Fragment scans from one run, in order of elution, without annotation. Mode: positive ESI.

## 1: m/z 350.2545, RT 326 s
99.1002;7
101.1281;10
111.1119;7
123.1044;14
139.0253;8
157.0453;6
173.1667;6
179.2207;7
233.2639;8
245.1733;7
248.2843;9
271.2375;5
276.3181;7
278.1765;6
287.2736;26
291.2338;6
292.2180;100
293.1316;8
305.3153;11
316.2718;9
332.2952;58
333.2678;13

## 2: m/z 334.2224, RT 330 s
96.9356;9
98.9933;11
101.0596;15
111.0688;11
113.0458;35
165.0856;6
167.1279;9
169.1171;10
171.1554;17
183.1082;9
187.1852;16
251.2420;7
260.2131;19
271.1549;19
278.1247;7
281.1842;7
289.2457;18
292.2981;8
299.2488;11
302.1347;12
316.3844;100
317.2213;39

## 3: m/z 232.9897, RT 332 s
111.0405;14
123.0973;5
135.0739;6
147.0274;6
148.9454;14
171.1691;5
173.1046;6
175.0787;10
177.0542;5
187.1527;43
189.0680;17
190.9982;23
196.9792;4
205.0854;100
215.1469;61

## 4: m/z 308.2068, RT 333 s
96.9012;13
99.0907;23
101.0595;100
121.1188;12
128.9540;24
144.9246;18
175.8814;12
191.9629;12
249.1874;15
250.1602;13
290.1718;20
290.2137;13

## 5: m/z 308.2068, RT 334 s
97.0957;5
101.0630;16
123.0867;4
135.1221;14
155.1473;8
234.1454;4
248.1358;7
250.2937;8
251.1190;10
262.2360;5
263.2361;18
273.1529;13
277.1982;4
290.2000;52
291.2378;100

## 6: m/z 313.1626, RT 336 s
123.0415;15
137.0572;21
165.0883;9
167.0675;6
167.1035;2
179.1052;7
181.0839;5
197.0784;49
225.1467;7
239.1252;27
253.1041;3
255.8897;3
269.1465;3
271.1664;3
313.1608;100

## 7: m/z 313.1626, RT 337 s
123.0044;28
136.9792;55
138.0443;9
139.0288;8
165.0886;20
167.1199;23
179.1252;28
181.0872;10
195.0587;14
196.9777;98
211.1444;9
221.1850;12
225.0673;33
235.2438;17
239.1117;100
253.1860;27
255.1622;11
267.2314;22
277.2597;14
281.0702;9
295.2634;64
296.3376;9

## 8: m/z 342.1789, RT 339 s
123.0811;12
154.1130;7
155.0915;14
182.1473;9
190.0542;6
196.1181;7
200.1847;7
209.2401;13
244.1881;7
251.2001;13
261.2402;10
268.1097;10
269.1266;10
279.2604;26
282.1349;9
297.2136;100
306.3585;7
307.2230;9
310.1896;9
324.1918;47
325.2883;33
327.1356;9

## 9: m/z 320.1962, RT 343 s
97.0905;13
99.0251;65
115.0584;28
123.1359;8
125.0350;39
139.1066;28
141.0519;6
143.0481;20
157.0836;41
163.0522;30
165.1937;9
185.0445;8
195.0703;20
207.2362;20
221.1738;8
227.1091;7
237.1425;35
246.1815;18
257.2761;16
275.2139;16
302.2007;100
303.2037;63

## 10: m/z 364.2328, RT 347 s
113.0594;75
158.1295;27
196.1052;29
219.7465;28
240.1761;28
241.9252;28
254.7231;28
272.9410;33
292.2019;100
319.1838;45

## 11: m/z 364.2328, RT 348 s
113.0725;10
131.0997;4
216.1220;4
267.8484;5
279.1507;6
292.3324;15
301.2157;8
318.2871;11
319.1927;100
320.2088;46
346.3228;42
347.3971;14

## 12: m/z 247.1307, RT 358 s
124.1168;7
131.0434;6
135.0358;7
149.1371;17
173.1123;6
175.1630;4
189.1374;40
191.1272;15
201.2364;35
203.2212;14
205.2076;47
215.1315;5
217.1787;9
219.1784;49
229.1679;100
230.0970;12

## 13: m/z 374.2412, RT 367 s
113.0680;3
139.0956;2
156.9906;2
195.0921;2
207.1409;2
269.2950;2
272.0767;2
273.2546;2
290.1619;2
291.2238;27
292.3441;3
293.2359;5
300.2229;3
311.2606;20
314.2826;4
329.2378;6
331.1582;3
339.2097;3
342.2673;2
356.2120;15
357.2442;9
374.2432;100

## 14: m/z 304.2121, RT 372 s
99.0830;9
113.0774;24
125.1401;20
127.0135;19
141.0396;10
155.1029;12
169.0906;40
177.0384;11
185.1172;14
211.1729;99
230.1695;11
231.1359;10
233.1035;11
237.1589;39
241.2268;18
244.2863;10
251.2139;43
261.2684;10
269.2259;56
272.2837;17
286.1333;89
287.1457;100

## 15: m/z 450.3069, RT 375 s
99.0568;5
292.3237;12
303.2273;6
345.2728;4
362.3748;9
363.3216;7
372.2177;12
374.1572;6
377.4160;5
387.3489;29
390.3364;7
391.3607;10
392.4218;100
394.2156;11
405.3372;19
415.3719;8
432.3279;36
433.3162;27

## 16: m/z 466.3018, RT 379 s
99.0532;7
111.0815;7
123.0993;7
157.1185;8
215.1539;11
260.1639;10
364.2741;8
369.2516;11
381.2024;12
385.4205;10
390.2692;8
392.4558;7
393.3137;19
403.3466;22
406.0359;7
408.3962;67
409.3163;8
419.4615;64
421.3571;32
447.4320;9
448.4025;76
449.3062;100

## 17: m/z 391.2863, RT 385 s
71.0742;5
113.0399;10
148.9188;52
166.9635;9
261.0550;9
279.1135;41
289.2763;26
307.2098;14
346.2663;6
373.3655;100
374.3056;15

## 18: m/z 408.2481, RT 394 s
292.1851;100
332.3180;27
360.2828;12
361.3028;5
363.2808;9
390.3343;4
391.2430;7

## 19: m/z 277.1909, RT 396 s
146.1078;7
149.1032;16
151.0817;4
155.1080;5
163.0908;5
165.0929;6
179.0532;5
181.2078;6
189.0916;7
194.1558;4
203.1194;29
205.1656;40
207.1717;7
217.0901;10
219.1187;10
221.0648;25
231.2152;12
233.2840;6
235.1492;6
249.2221;5
259.2116;100

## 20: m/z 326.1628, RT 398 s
177.1678;7
182.1380;13
183.0951;6
188.0336;6
197.1335;8
219.1571;53
243.1127;60
251.0888;9
252.1442;23
253.1784;9
263.0096;6
266.2810;12
268.1553;11
280.2186;9
281.3026;37
282.1931;7
291.2552;14
294.0919;29
298.3677;15
307.3213;7
308.2200;100
309.2346;52

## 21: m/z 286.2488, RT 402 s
113.1384;5
141.1239;4
177.0636;6
211.2321;6
226.2574;10
229.1413;9
230.2336;17
241.1909;15
242.1026;6
251.2829;7
256.1771;4
259.1819;9
268.2089;32
269.2133;100

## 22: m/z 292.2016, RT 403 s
126.1152;4
151.2004;9
159.1110;4
170.1507;13
175.1842;5
205.2374;4
207.1158;4
209.1346;42
210.0984;7
214.1666;5
217.2362;4
232.1567;14
233.2231;17
234.1894;16
236.2718;7
245.1611;4
257.2240;11
259.2879;4
260.2336;15
262.0113;8
274.2625;100
275.2960;56

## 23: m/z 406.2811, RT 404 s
97.0430;4
127.9252;6
128.9533;7
131.0046;6
230.9375;5
304.1648;38
316.1632;5
322.1754;20
333.2507;5
348.2265;5
360.1230;6
360.2303;22
361.1274;55
361.2311;100
370.2526;8
370.3324;5
374.9955;4
376.2514;8
388.2509;12

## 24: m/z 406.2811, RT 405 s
154.9882;4
267.2010;7
304.1337;32
322.2692;9
343.3139;8
347.2473;7
348.2939;4
349.2659;6
360.1918;8
361.2130;100
362.1033;27
370.3043;4
371.2990;7
388.2207;29
389.2655;10

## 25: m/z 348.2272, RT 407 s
86.1020;6
113.0556;7
145.0001;10
150.0266;7
168.0668;6
259.2372;10
264.0959;35
265.1755;27
274.2045;7
288.2607;12
289.2775;10
291.2507;11
292.2723;24
293.3429;7
302.3614;15
303.2286;11
305.0908;11
312.2779;8
316.0515;12
320.3001;8
330.3076;100
331.2784;18

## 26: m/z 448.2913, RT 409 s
171.0255;5
191.2226;5
255.2727;5
267.2185;6
281.2388;7
283.2213;100
289.0349;12
290.2325;21
328.2014;5
361.4137;5
372.4049;7
385.3087;11
388.2675;13
390.2152;7
393.2543;6
401.2958;11
402.4404;13
403.2934;85
413.3804;10
430.3911;16
431.3272;14
432.2392;12

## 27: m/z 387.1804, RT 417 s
104.9913;100
118.9530;6
126.9395;17
144.9619;5
233.0400;5
263.0400;16
265.1771;10
281.0829;51
369.2068;5

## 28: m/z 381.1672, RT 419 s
91.8707;4
107.0122;3
119.0490;14
128.9529;6
137.1799;3
146.8924;4
175.0019;4
185.1656;6
193.0811;6
204.8635;3
252.1341;21
307.1527;5
336.1917;16
364.1292;5
381.1637;100

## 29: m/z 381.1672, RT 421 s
171.1446;4
185.2052;5
193.0901;12
235.2668;4
251.2118;4
253.1406;6
265.1745;8
281.1459;7
293.2011;10
306.3187;4
321.1615;11
325.3180;4
335.3214;13
336.2944;100
337.0522;8
339.0837;4
345.3377;10
349.3080;10
363.2759;66
364.3409;27

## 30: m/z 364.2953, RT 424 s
95.8642;18
132.0470;20
157.8012;18
181.1949;20
193.9973;18
203.7758;21
230.2193;18
280.1663;30
281.0440;23
292.2051;22
293.0257;20
318.1802;100
319.2034;40
336.1892;53

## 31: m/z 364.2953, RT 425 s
88.0865;100
280.1971;9
319.2892;18
336.2746;5
346.3396;13
347.2971;5

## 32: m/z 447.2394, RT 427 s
128.9535;7
181.0239;15
289.1046;13
402.2388;100

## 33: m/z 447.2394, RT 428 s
141.1260;8
289.1925;18
387.2803;4
388.4225;4
389.3194;7
402.2801;100
429.3221;15
430.2587;17
431.1519;16

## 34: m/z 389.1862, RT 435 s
105.0696;100
106.0730;52
107.0763;13
333.1921;92

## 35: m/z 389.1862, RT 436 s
104.9956;53
106.0009;32
107.0682;11
126.9842;7
127.9568;7
265.1852;10
267.1882;5
282.1576;25
283.0831;33
333.2415;100
371.3843;13
372.3970;5

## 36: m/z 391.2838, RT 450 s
70.9982;11
113.0237;28
148.9828;96
167.0803;23
261.1733;19
279.1812;100
289.2628;13
307.2284;7
308.2404;5
333.3285;5
359.3002;4
373.2955;40
374.2871;46

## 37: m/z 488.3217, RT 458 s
165.9935;10
197.1340;13
255.1522;19
367.3769;16
368.1927;19
374.2511;11
376.3863;24
386.3482;27
387.3512;17
391.2851;11
397.4763;10
402.4886;12
407.1715;11
425.2136;16
427.9254;11
430.3346;16
431.3599;27
443.6803;35
445.2055;13
458.9613;15
470.2746;100
471.3296;62

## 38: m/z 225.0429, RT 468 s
55.0642;18
81.0951;31
99.1181;12
105.1110;5
109.1465;13
111.0603;5
112.0950;9
113.1387;8
143.1777;5
147.1534;6
149.1376;6
151.1005;4
153.1006;33
167.1121;38
179.1245;7
181.1436;5
183.2218;13
189.2114;21
207.1611;100
209.0197;79
211.0972;16

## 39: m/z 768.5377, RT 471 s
376.3577;94
391.3861;6
393.3040;56
393.9575;6
398.1453;7
491.2899;11
501.9360;8
503.9432;8
648.4178;13
697.5091;16
704.1895;9
715.5463;7
749.9578;9
751.4650;100

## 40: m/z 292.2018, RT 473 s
209.1514;100
210.1395;32
218.1417;8
219.1121;6
274.2283;30
275.3259;27

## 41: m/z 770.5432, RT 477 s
241.0696;30
376.4456;42
378.1796;42
379.7924;20
393.4499;57
394.4068;66
395.3471;98
500.0482;26
555.0235;26
585.6326;25
607.0864;24
629.2715;27
651.7933;28
673.6060;21
689.1935;26
704.2762;21
726.2512;50
727.4609;17
734.1652;36
752.1709;100
753.6142;49
761.5284;26

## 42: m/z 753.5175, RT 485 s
376.2596;61
377.2623;100
378.2650;62

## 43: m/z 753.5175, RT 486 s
376.2604;62
377.2601;100
378.2571;59

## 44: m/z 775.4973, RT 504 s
398.3334;58
399.3207;100
400.3123;61

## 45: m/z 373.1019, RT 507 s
122.0008;27
122.0046;28
123.0427;45
128.9535;100
146.9434;31
151.8356;37
187.0983;58
191.0031;31
234.2160;40
255.1573;49
273.7954;36
302.1665;51
307.0110;35
313.1973;100
317.1947;84
335.3295;36

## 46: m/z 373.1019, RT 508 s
155.0278;11
171.1927;13
191.2036;11
219.1804;15
227.1525;20
252.3105;15
255.2898;11
261.2007;21
271.2932;18
272.0901;11
288.9973;12
293.2823;11
297.2684;13
299.2426;15
313.2591;54
317.3680;25
327.3071;13
329.2103;17
338.1112;33
341.3603;34
355.2687;100
357.2247;20

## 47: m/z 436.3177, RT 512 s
196.8878;5
250.1751;5
292.2963;6
352.1900;8
376.2593;19
377.2625;100
378.2623;12

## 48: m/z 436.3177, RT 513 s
324.9878;4
349.3479;5
351.0577;6
376.4210;33
377.2971;100
378.3976;14
391.3503;43
401.3828;4
404.1682;4
418.3604;28
419.3121;16

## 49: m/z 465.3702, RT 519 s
238.2517;17
250.2859;100
355.0891;13
364.2522;8
376.2932;11
377.2826;28
378.4477;44
380.8739;10
383.2666;13
387.8307;11
389.2504;25
391.3230;12
405.3159;20
407.3240;47
420.4051;44
421.2844;21
422.2852;8
429.4494;11
431.3626;11
447.3538;46
448.3014;37
465.3674;11

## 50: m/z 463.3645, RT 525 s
376.3275;100
418.3398;12
445.3607;6
446.2311;11

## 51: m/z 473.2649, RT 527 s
250.2524;17
279.1879;16
313.2977;16
323.0436;15
343.1967;19
353.3974;26
355.2422;18
371.3029;30
372.2995;17
374.3745;32
397.4370;15
399.2500;27
410.4215;30
413.3394;25
415.2395;65
417.3876;21
426.6649;37
427.3855;29
435.3401;21
437.2103;19
455.2706;100
456.2000;57

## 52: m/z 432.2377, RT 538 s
169.0944;5
210.8974;6
213.1789;4
255.2185;5
267.1696;14
319.0463;6
320.9590;27
322.9695;17
330.2886;10
351.1770;4
355.1948;5
369.2925;7
372.2654;7
374.2810;25
375.4190;7
385.9416;6
387.2656;74
397.3419;5
414.3206;45
415.3925;100
422.8404;4

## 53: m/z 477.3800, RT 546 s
102.0282;100
128.9207;7
250.1318;8
350.2613;4
357.2527;5
364.3152;14
365.3950;10
376.3575;21
390.3397;31
404.2115;5
416.8693;4
418.1505;5
419.3326;8
432.3982;10
441.0386;5
445.4060;9
459.2687;21
460.4386;21

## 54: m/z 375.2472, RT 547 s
209.1162;5
292.2950;6
293.1620;100
302.1758;41
357.2843;24
358.2579;66

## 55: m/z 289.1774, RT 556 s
88.0694;8
106.0393;38
107.0632;16
135.0830;4
149.0230;17
151.0452;5
165.0764;4
189.0423;4
203.0865;5
204.9822;6
227.1944;30
228.1653;8
229.2265;14
231.2685;13
233.1197;11
243.2798;14
245.1801;4
247.2163;7
253.2303;5
261.1310;39
271.0905;100
272.0574;6

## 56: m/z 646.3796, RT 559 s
201.0325;7
401.2312;14
529.3066;21
583.4039;4
600.7999;6
601.4157;100

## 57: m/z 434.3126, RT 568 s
322.0369;5
323.0622;8
324.9693;8
334.7625;6
347.0944;5
349.0735;5
350.3423;7
361.2385;5
376.4036;22
388.4068;5
389.3492;6
390.4142;21
399.1525;5
403.3372;5
416.3703;100
417.3301;10
418.3402;4

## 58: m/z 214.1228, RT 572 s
88.0259;6
97.1145;8
99.0798;20
121.0735;28
123.0403;15
134.9066;12
135.9781;7
140.0974;13
151.1840;5
154.1537;19
156.1118;13
157.1715;26
158.0399;60
168.1143;25
171.1834;9
172.8080;13
178.1999;19
196.0996;100
197.1636;25
199.0059;8

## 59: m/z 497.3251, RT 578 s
297.2745;9
357.1835;5
387.3075;4
409.2729;7
410.2656;100
412.1468;4
435.2133;4
437.2439;22
438.4159;5
439.3047;12
449.2664;4
452.3088;12
453.2868;13
465.5039;6
479.2423;32
480.4392;19
483.3783;5

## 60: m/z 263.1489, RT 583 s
132.0471;55
135.0147;4
141.0934;49
149.0862;11
151.1687;5
163.0392;7
175.1617;7
189.1361;8
191.2385;7
205.1387;8
207.0894;18
217.0855;100
218.0474;5
219.1999;4
221.1380;4
235.1764;8
245.2180;70

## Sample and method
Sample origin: Homo sapiens
Instrument: LTQ Orbitrap Velos
Preparation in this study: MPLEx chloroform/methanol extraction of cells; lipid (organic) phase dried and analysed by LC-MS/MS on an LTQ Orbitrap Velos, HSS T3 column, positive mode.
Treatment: icMERS-CoV infection
Method: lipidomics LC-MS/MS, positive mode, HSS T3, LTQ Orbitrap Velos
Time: 24 h
Material: primary lung fibroblasts
Project: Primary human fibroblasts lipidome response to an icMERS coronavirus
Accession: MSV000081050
